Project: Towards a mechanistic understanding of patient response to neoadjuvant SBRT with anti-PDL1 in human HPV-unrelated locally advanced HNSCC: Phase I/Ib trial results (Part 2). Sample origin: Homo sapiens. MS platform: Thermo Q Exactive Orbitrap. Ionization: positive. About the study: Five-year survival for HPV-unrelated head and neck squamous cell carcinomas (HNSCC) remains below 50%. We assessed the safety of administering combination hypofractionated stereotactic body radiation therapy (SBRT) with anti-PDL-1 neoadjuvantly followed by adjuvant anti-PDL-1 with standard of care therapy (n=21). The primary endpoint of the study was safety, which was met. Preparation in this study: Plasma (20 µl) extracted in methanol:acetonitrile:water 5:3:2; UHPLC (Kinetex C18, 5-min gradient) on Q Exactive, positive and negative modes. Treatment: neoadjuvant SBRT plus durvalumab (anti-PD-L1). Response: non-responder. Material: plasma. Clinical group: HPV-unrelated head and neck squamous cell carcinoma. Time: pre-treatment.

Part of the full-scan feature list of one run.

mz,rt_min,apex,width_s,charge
155.987,4.50,2.3e4,3,-
118.028,4.51,2.5e4,6,-
209.004,4.51,2.0e4,3,-
111.044,4.52,2.6e4,22,-
129.054,4.52,2.6e4,2,-
138.980,4.52,2.5e4,18,-
112.076,4.52,2.3e4,4,-
110.522,4.52,2.0e5,6,-
101.012,4.52,3.6e4,5,-
157.948,4.52,3.4e4,12,-
135.080,4.52,2.8e4,39,-
187.959,4.52,2.8e4,9,-
70.013,4.52,2.5e4,5,-
146.081,4.52,2.3e4,3,-
101.096,4.52,2.1e4,3,-
193.999,4.52,2.0e4,5,-
92.071,4.53,2.3e4,3,-
325.220,4.53,2.3e4,4,-
252.174,4.53,2.2e4,3,-
94.545,4.54,2.2e4,6,-
83.536,4.54,2.1e4,7,-
187.008,4.54,2.0e4,3,-
167.963,4.55,2.5e4,19,-
96.515,4.56,2.5e4,15,-
157.993,4.57,3.5e4,6,-
129.091,4.57,2.1e4,4,-
116.082,4.57,3.4e4,19,-
101.011,4.57,3.0e4,2,-
297.860,4.57,2.4e4,11,-
170.977,4.57,2.4e4,2,-
97.040,4.57,2.2e4,6,-
159.945,4.57,2.1e4,5,-
206.988,4.57,2.0e4,4,-
145.133,4.57,1.9e4,3,-
166.980,4.58,2.6e4,4,-
225.986,4.58,2.2e4,5,-
187.984,4.59,2.8e4,16,-
113.107,4.60,2.6e4,16,-
205.107,4.60,2.3e4,9,-
103.956,4.60,2.1e4,7,-
165.091,4.60,1.9e4,6,-
101.011,4.60,3.2e4,5,-
135.926,4.61,2.7e4,3,-
278.897,4.61,2.2e4,4,-
171.138,4.62,2.9e4,30,-
296.863,4.62,1.9e4,4,-
110.522,4.63,1.2e5,3,-
325.220,4.63,2.2e4,5,-
124.978,4.63,2.2e4,4,-
347.012,4.64,2.7e4,20,-
107.019,4.64,2.7e4,11,-
333.914,4.64,2.3e4,5,-
125.961,4.64,1.7e4,3,-
129.054,4.65,2.6e4,3,-
101.096,4.65,2.0e4,3,-
119.014,4.65,1.8e4,3,-
153.936,4.65,2.8e4,26,-
155.070,4.65,2.7e4,19,-
111.080,4.65,2.3e4,3,-
305.966,4.66,2.1e4,2,-
185.153,4.66,2.1e4,14,-
166.004,4.66,2.0e4,4,-
137.132,4.67,2.3e4,4,-
183.029,4.68,2.1e4,5,-
99.092,4.68,2.1e4,7,-
132.989,4.68,1.9e4,6,-
326.937,4.69,2.4e4,8,-
166.980,4.69,1.9e4,2,-
129.054,4.69,3.3e4,4,-
101.011,4.69,3.2e4,5,-
103.956,4.69,2.2e4,3,-
221.994,4.69,2.0e4,3,-
198.978,4.70,2.5e4,20,-
110.522,4.71,1.1e5,5,-
127.087,4.71,2.5e4,10,-
240.987,4.71,2.2e4,5,-
252.174,4.71,2.2e4,18,-
250.147,4.71,2.0e4,7,-
213.185,4.71,2.0e4,10,-
241.216,4.72,2.2e4,8,-
99.014,4.72,1.1e5,5,-
101.011,4.72,2.7e4,2,-
107.950,4.72,2.6e4,24,-
135.925,4.72,1.9e4,3,-
84.960,4.73,2.2e4,6,-
209.153,4.74,2.4e4,4,-
100.024,4.74,1.9e4,3,-
153.938,4.74,2.0e4,3,-
83.536,4.76,2.1e4,4,-
115.039,4.77,2.5e4,10,-
173.081,4.77,2.2e4,6,-
139.039,4.77,2.1e4,13,-
101.011,4.79,2.9e4,3,-
129.091,4.79,2.6e4,10,-
99.092,4.79,2.4e4,5,-
99.014,4.80,8.9e4,4,-
116.082,4.80,2.7e4,7,-
142.097,4.80,2.4e4,6,-
152.071,4.80,2.4e4,26,-
111.080,4.80,2.2e4,7,-
207.985,4.80,1.8e4,4,-
132.531,4.80,1.3e5,2,-
129.054,4.80,3.2e4,6,-
153.948,4.80,2.8e4,16,-
197.000,4.80,2.7e4,13,-
126.091,4.80,2.5e4,4,-
95.044,4.80,2.4e4,5,-
149.988,4.80,2.3e4,3,-
166.004,4.80,2.1e4,4,-
118.028,4.80,2.1e4,13,-
193.999,4.80,1.9e4,2,-
279.894,4.80,1.7e4,3,-
182.948,4.81,2.8e4,9,-
197.117,4.81,2.4e4,9,-
124.978,4.81,2.1e4,4,-
189.980,4.81,2.0e4,3,-
243.986,4.81,2.5e4,8,-
136.022,4.81,2.3e4,6,-
190.050,4.83,2.3e4,4,-
139.039,4.84,2.3e4,8,-
129.054,4.84,2.3e4,2,-
107.019,4.84,2.0e4,4,-
99.014,4.85,8.4e4,3,-
192.990,4.85,2.1e4,3,-
132.989,4.85,1.8e4,3,-
159.945,4.85,1.8e4,3,-
101.012,4.86,2.8e4,4,-
155.070,4.86,2.5e4,7,-
115.039,4.86,2.0e4,8,-
75.063,4.86,1.9e4,3,-
166.980,4.86,1.9e4,8,-
129.054,4.87,2.4e4,2,-
96.515,4.87,2.2e4,3,-
173.081,4.87,2.2e4,3,-
95.044,4.87,2.2e4,2,-
322.948,4.90,2.2e4,8,-
164.995,4.91,2.1e4,2,-
138.980,4.91,2.0e4,7,-
99.014,4.92,9.5e4,5,-
270.899,4.92,2.2e4,4,-
198.978,4.92,2.1e4,6,-
371.019,4.92,2.0e4,3,-
241.216,4.92,2.0e4,5,-
207.985,4.92,2.0e4,9,-
206.988,4.92,2.0e4,5,-
145.980,4.92,1.9e4,5,-
240.987,4.92,1.8e4,4,-
136.022,4.92,1.8e4,5,-
269.283,4.92,1.7e4,3,-
173.081,4.93,2.0e4,3,-
213.185,4.93,2.0e4,3,-
84.960,4.93,1.7e4,3,-
101.011,4.94,2.7e4,3,-
129.054,4.94,2.7e4,4,-
128.971,4.94,1.9e4,7,-
182.947,4.94,1.8e4,3,-
118.527,4.94,1.7e4,3,-
114.073,4.94,2.3e4,5,-
173.117,4.94,2.0e4,7,-
243.986,4.96,2.3e4,3,-
99.092,4.96,2.2e4,7,-
337.014,4.97,2.1e4,5,-
